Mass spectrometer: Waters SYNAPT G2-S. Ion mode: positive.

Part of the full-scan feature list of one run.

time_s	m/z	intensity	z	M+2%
251	124.949	2.2e2	-	-
251	191.906	2.0e2	-	-
251	115.960	1.9e2	-	-
252	118.080	2.3e2	-	-
252	218.856	2.7e2	-	-
252	115.957	2.3e2	-	-
252	258.872	2.2e2	-	-
252	138.956	2.1e2	-	-
252	163.029	1.1e2	-	-
252	113.935	6.1e1	-	-
253	241.871	3.4e2	-	-
253	223.895	2.1e2	-	-
253	140.062	1.7e2	-	-
253	196.901	1.5e2	-	-
253	413.239	9.9e1	-	-
253	175.909	1.1e2	-	-
253	309.919	7.3e1	-	-
254	219.925	1.4e2	-	-
254	130.001	1.4e2	-	-
254	114.941	7.9e1	-	-
254	245.878	6.0e1	-	-
254	194.107	4.2e2	-	-
254	98.968	1.2e2	-	-
254	171.140	2.1e2	-	-
254	319.938	1.2e2	-	-
254	152.050	9.3e1	-	-
254	233.088	9.0e1	-	-
255	130.058	1.2e2	-	-
255	117.953	1.0e2	-	-
255	263.849	1.0e2	-	-
255	140.990	8.8e1	-	-
255	323.812	6.5e1	-	-
255	236.925	2.8e2	-	-
255	247.880	2.6e2	-	-
255	138.945	1.1e2	-	-
255	296.887	7.1e1	-	-
255	136.054	2.6e2	-	-
255	136.926	2.4e2	-	-
255	145.922	2.0e2	-	-
255	207.973	1.2e2	-	-
255	269.900	1.0e2	-	-
256	214.906	3.2e2	-	-
256	71.926	1.8e2	-	-
256	104.005	1.6e2	-	-
256	188.928	1.2e2	-	-
256	131.996	7.7e1	-	-
256	305.939	1.7e2	-	-
256	142.952	1.7e2	-	-
256	193.897	1.5e2	-	-
256	80.941	1.4e2	-	-
256	209.969	1.3e2	-	-
256	152.049	1.3e2	-	-
256	187.913	1.2e2	-	-
256	230.879	4.6e2	-	-
256	98.965	2.1e2	-	-
256	199.172	1.6e2	-	-
256	179.054	1.1e2	-	-
256	134.936	1.0e2	-	-
256	428.013	9.8e1	-	-
257	218.916	3.8e2	-	-
257	307.842	1.4e2	-	-
257	186.947	1.1e2	-	-
257	280.084	3.1e2	-	-
257	219.043	2.8e2	-	-
257	98.980	1.3e2	-	-
257	275.873	1.1e2	-	-
257	144.974	1.1e2	-	-
257	193.903	7.7e1	-	-
258	208.932	3.3e2	-	-
258	145.028	1.9e2	-	-
258	87.940	1.5e2	-	-
258	193.908	1.3e2	-	-
258	141.928	2.1e2	-	-
258	179.980	1.9e2	-	-
258	101.958	1.6e2	-	-
258	90.971	1.1e2	-	-
258	141.974	2.7e2	-	-
258	100.927	2.6e2	-	-
258	177.939	1.3e2	-	-
258	175.909	1.1e2	-	-
258	241.871	2.3e2	-	-
258	130.000	1.8e2	-	-
258	139.956	1.4e2	-	-
259	142.953	1.9e2	-	-
259	242.872	1.2e2	-	-
259	193.899	1.0e2	-	-
259	108.955	1.6e2	-	-
259	140.952	1.2e2	-	-
259	100.952	4.2e2	-	-
259	138.964	1.6e2	-	-
259	179.978	1.4e2	-	-
259	165.903	1.4e2	-	-
259	144.974	1.1e2	-	-
260	207.973	1.5e2	-	-
260	138.959	1.4e2	-	-
260	191.926	2.9e2	-	-
260	184.874	2.3e2	-	-
260	122.090	7.4e1	-	-
261	194.106	5.0e2	-	-
261	98.960	2.4e2	-	-
261	195.111	1.6e2	-	-
261	210.925	1.2e2	-	-
261	301.059	3.1e2	-	-
261	181.976	2.1e2	-	-
261	175.911	1.6e2	-	-
261	131.996	1.3e2	-	-
261	150.906	1.3e2	-	-
261	245.878	1.2e2	-	-
261	185.914	1.0e2	-	-
261	92.962	7.9e1	-	-
261	223.894	2.6e2	-	-
261	183.103	2.0e2	-	-
261	209.968	1.8e2	-	-
261	78.981	1.7e2	-	-
261	236.929	1.4e2	-	-
261	258.875	1.3e2	-	-
261	125.978	1.2e2	-	-
261	112.046	1.0e2	-	-
261	208.901	8.9e1	-	-
262	280.856	1.7e2	-	-
262	99.964	2.9e2	-	-
262	134.934	1.8e2	-	-
262	248.848	1.0e2	-	-
262	275.874	9.1e1	-	-
262	170.087	7.4e1	-	-
264	197.891	1.6e2	-	-
264	140.954	1.4e2	-	-
264	220.102	7.9e1	-	-
264	139.956	1.9e2	-	-
264	182.182	1.8e2	-	-
264	169.898	1.7e2	-	-
264	143.951	2.2e2	-	-
264	347.801	1.1e2	-	-
264	70.938	1.0e2	-	-
264	138.943	8.5e1	-	-
265	111.963	2.4e2	-	-
265	98.964	1.4e2	-	-
265	117.955	1.2e2	-	-
265	202.885	1.1e2	-	-
265	145.947	6.7e1	-	-
265	247.876	2.8e2	-	-
265	201.876	2.1e2	-	-
265	241.871	3.7e2	-	-
265	161.003	2.8e2	-	-
265	154.959	9.3e1	-	-
266	125.980	2.4e2	-	-
266	149.898	1.4e2	-	-
266	155.967	9.6e1	-	-
266	104.003	3.9e2	-	-
266	295.823	2.0e2	-	-
266	152.048	1.1e2	-	-
266	168.946	1.0e2	-	-
266	218.095	7.1e1	-	-
266	157.076	3.1e2	-	-
266	301.059	1.9e2	-	-
266	220.923	1.3e2	-	-
266	158.965	9.0e1	-	-
266	96.967	1.0e2	-	-
266	102.949	7.3e1	-	-
267	182.952	3.0e2	-	-
267	275.874	2.3e2	-	-
267	98.950	1.0e2	-	-
267	137.956	2.9e2	-	-
267	115.957	2.5e2	-	-
267	217.848	2.0e2	-	-
267	143.954	1.7e2	-	-
267	115.001	1.2e2	-	-
267	157.994	1.2e2	-	-
267	218.854	1.0e2	-	-
267	208.933	4.4e2	-	-
267	219.044	2.4e2	-	-
267	187.915	1.9e2	-	-
267	120.005	1.7e2	-	-
267	170.086	1.6e2	-	-
267	200.134	1.5e2	-	-
267	140.953	1.5e2	-	-
267	98.966	2.1e2	-	-
267	166.948	1.5e2	-	-
267	161.086	1.4e2	-	-
267	90.972	9.2e1	-	-
268	130.058	3.2e2	-	-
268	124.949	1.2e2	-	-
268	101.959	9.3e1	-	-
268	110.955	7.0e1	-	-
269	413.242	2.4e2	-	-
269	247.878	2.1e2	-	-
269	236.925	3.6e2	-	-
269	156.034	3.0e2	-	-
269	114.962	1.9e2	-	-
269	179.978	1.4e2	-	-
269	188.927	1.2e2	-	-
269	186.889	1.1e2	-	-
269	136.916	9.3e1	-	-
270	246.846	1.5e2	-	-
270	214.905	4.1e2	-	-
270	209.970	1.4e2	-	-
270	125.100	1.2e2	-	-
270	177.118	1.2e2	-	-
270	266.878	7.7e1	-	-
270	207.975	7.2e1	-	-
270	150.905	2.0e2	-	-
270	140.062	1.6e2	-	-
270	194.110	1.6e2	-	-
270	191.920	1.2e2	-	-
270	281.081	1.2e2	-	-
270	155.967	1.0e2	-	-
271	183.103	2.8e2	-	-
271	182.974	1.3e2	-	-
271	104.004	4.6e2	-	-
271	187.117	1.6e2	-	-
271	199.170	1.6e2	-	-
271	309.918	1.4e2	-	-
271	246.849	2.9e2	-	-
271	184.915	1.2e2	-	-
271	173.861	1.1e2	-	-
272	179.982	1.4e2	-	-
272	133.920	1.1e2	-	-
272	186.946	8.1e1	-	-
272	118.080	2.3e2	-	-
272	143.951	1.8e2	-	-
272	114.977	1.6e2	-	-
272	241.874	1.4e2	-	-
272	181.915	1.2e2	-	-
272	145.947	9.8e1	-	-
272	195.112	2.6e2	-	-
272	108.956	2.5e2	-	-
272	219.885	2.1e2	-	-
272	138.944	7.7e1	-	-
272	161.004	3.2e2	-	-
272	192.930	1.3e2	-	-
272	219.043	3.0e2	-	-
272	116.970	2.8e2	-	-
272	139.975	1.8e2	-	-
272	101.959	1.1e2	-	-
272	232.928	1.0e2	-	-
273	218.094	2.5e2	-	-
273	134.934	1.6e2	-	-
273	275.872	1.6e2	-	-
273	181.974	1.4e2	-	-
273	136.070	7.6e1	-	-
273	156.953	4.9e2	-	-
273	181.977	2.5e2	-	-
273	183.104	2.2e2	-	-
273	279.849	2.1e2	-	-
273	187.913	1.8e2	-	-
273	78.980	1.0e2	-	-
273	207.972	9.9e1	-	-
273	193.919	4.2e2	-	-
273	136.914	8.8e1	-	-
274	145.922	2.5e2	-	-
274	111.962	2.4e2	-	-
274	307.843	2.1e2	-	-
274	176.976	1.5e2	-	-
274	100.952	4.2e2	-	-
274	194.107	4.0e2	-	-
274	309.923	8.2e1	-	-
274	193.904	2.1e2	-	-
274	139.955	1.8e2	-	-
274	392.797	8.1e1	-	-
274	236.927	3.4e2	-	-
274	179.980	1.6e2	-	-
274	188.925	1.4e2	-	-
275	178.898	1.5e2	-	-
275	260.924	1.3e2	-	-
275	92.962	1.0e2	-	-
276	125.980	2.4e2	-	-
276	88.948	1.3e2	-	-
276	144.073	2.0e2	-	-
276	114.964	1.9e2	-	-
276	151.913	1.9e2	-	-
276	138.963	1.8e2	-	-
276	199.936	7.9e1	-	-
277	301.057	1.8e2	-	-
277	175.909	1.3e2	-	-
277	88.977	1.1e2	-	-
277	156.881	1.1e2	-	-
277	138.944	7.7e1	-	-
277	185.913	7.7e1	-	-
277	105.948	6.7e1	-	-
277	270.872	1.4e2	-	-
278	196.901	1.4e2	-	-
278	122.053	1.1e2	-	-
278	130.000	2.0e2	-	-
278	176.975	1.2e2	-	-
278	112.972	7.3e1	-	-
278	217.849	2.9e2	-	-
278	279.848	1.4e2	-	-
278	303.865	1.2e2	-	-
279	108.956	2.6e2	-	-
279	267.883	8.9e1	-	-
279	111.086	8.6e1	-	-
280	141.976	3.8e2	-	-
280	104.003	3.5e2	-	-
280	236.924	3.3e2	-	-
280	94.960	3.2e2	-	-
280	102.007	4.9e2	-	-
280	219.041	2.2e2	-	-
280	121.965	1.7e2	-	-
280	128.964	1.5e2	-	-
280	188.927	1.2e2	-	-
280	319.935	1.2e2	-	-
280	157.995	8.9e1	-	-
280	114.977	1.9e2	-	-
280	428.012	1.4e2	-	-
280	309.919	1.3e2	-	-
280	175.909	1.0e2	-	-
280	133.920	9.2e1	-	-
280	184.874	3.4e2	-	-
280	166.950	2.3e2	-	-
280	179.979	1.6e2	-	-
280	187.116	1.1e2	-	-
280	110.003	6.9e1	-	-
281	195.111	2.6e2	-	-
281	262.842	2.2e2	-	-
281	100.927	2.2e2	-	-
281	177.117	1.3e2	-	-
281	139.955	1.2e2	-	-
281	102.949	7.8e1	-	-
282	268.895	4.2e2	-	-
282	152.048	1.7e2	-	-
282	307.846	1.6e2	-	-
282	196.903	1.6e2	-	-
282	99.964	2.5e2	-	-
282	181.917	1.3e2	-	-
282	170.087	7.4e1	-	-
282	138.957	2.4e2	-	-
282	149.015	2.4e2	-	-
282	150.905	1.1e2	-	-
282	189.916	1.1e2	-	-
282	173.039	9.8e1	-	-
282	209.969	1.8e2	-	-
282	114.955	1.8e2	-	-
282	80.941	1.1e2	-	-
282	105.949	9.6e1	-	-
283	156.034	2.3e2	-	-
283	161.087	1.9e2	-	-
283	98.980	1.6e2	-	-
283	125.101	1.8e2	-	-
283	134.934	1.7e2	-	-
283	124.949	1.5e2	-	-
283	158.966	7.1e1	-	-
283	111.963	2.8e2	-	-
283	233.065	2.1e2	-	-
283	113.933	1.2e2	-	-
283	109.964	1.2e2	-	-
283	111.085	8.4e1	-	-
284	167.907	4.8e2	-	-
284	201.876	2.2e2	-	-
284	144.073	2.1e2	-	-
284	196.900	1.2e2	-	-
284	230.876	5.0e2	-	-
284	116.970	2.9e2	-	-
284	161.004	2.6e2	-	-
284	114.961	1.7e2	-	-
284	118.079	1.4e2	-	-
284	197.118	1.7e2	-	-
284	208.931	3.0e2	-	-
284	213.879	2.5e2	-	-
284	187.913	1.9e2	-	-
284	301.059	1.7e2	-	-
284	103.951	1.7e2	-	-
284	130.000	1.6e2	-	-
284	280.859	1.3e2	-	-
284	141.928	9.9e1	-	-
285	137.957	2.8e2	-	-
285	114.957	2.7e2	-	-
285	307.843	1.7e2	-	-
285	138.963	1.7e2	-	-
285	193.906	9.9e1	-	-
285	175.910	9.0e1	-	-
285	166.950	1.8e2	-	-
285	186.890	1.5e2	-	-
285	191.922	1.3e2	-	-
285	183.913	1.3e2	-	-
286	246.846	2.2e2	-	-
286	136.915	1.6e2	-	-
286	122.090	1.3e2	-	-
286	169.897	1.2e2	-	-
286	295.820	1.1e2	-	-
286	70.938	7.9e1	-	-
286	182.952	3.4e2	-	-
286	186.914	1.4e2	-	-
286	162.930	9.6e1	-	-
286	181.976	2.6e2	-	-
286	279.847	2.1e2	-	-
286	275.872	1.1e2	-	-
286	125.101	1.1e2	-	-
287	136.056	3.2e2	-	-
287	183.102	2.3e2	-	-
287	347.797	1.0e2	-	-
287	165.903	8.7e1	-	-
287	131.960	7.4e1	-	-
287	214.908	4.0e2	-	-
287	145.922	2.3e2	-	-
287	98.965	2.1e2	-	-
287	139.975	2.0e2	-	-
287	192.928	1.6e2	-	-
287	301.058	1.6e2	-	-
287	233.064	1.4e2	-	-
287	139.954	9.6e1	-	-
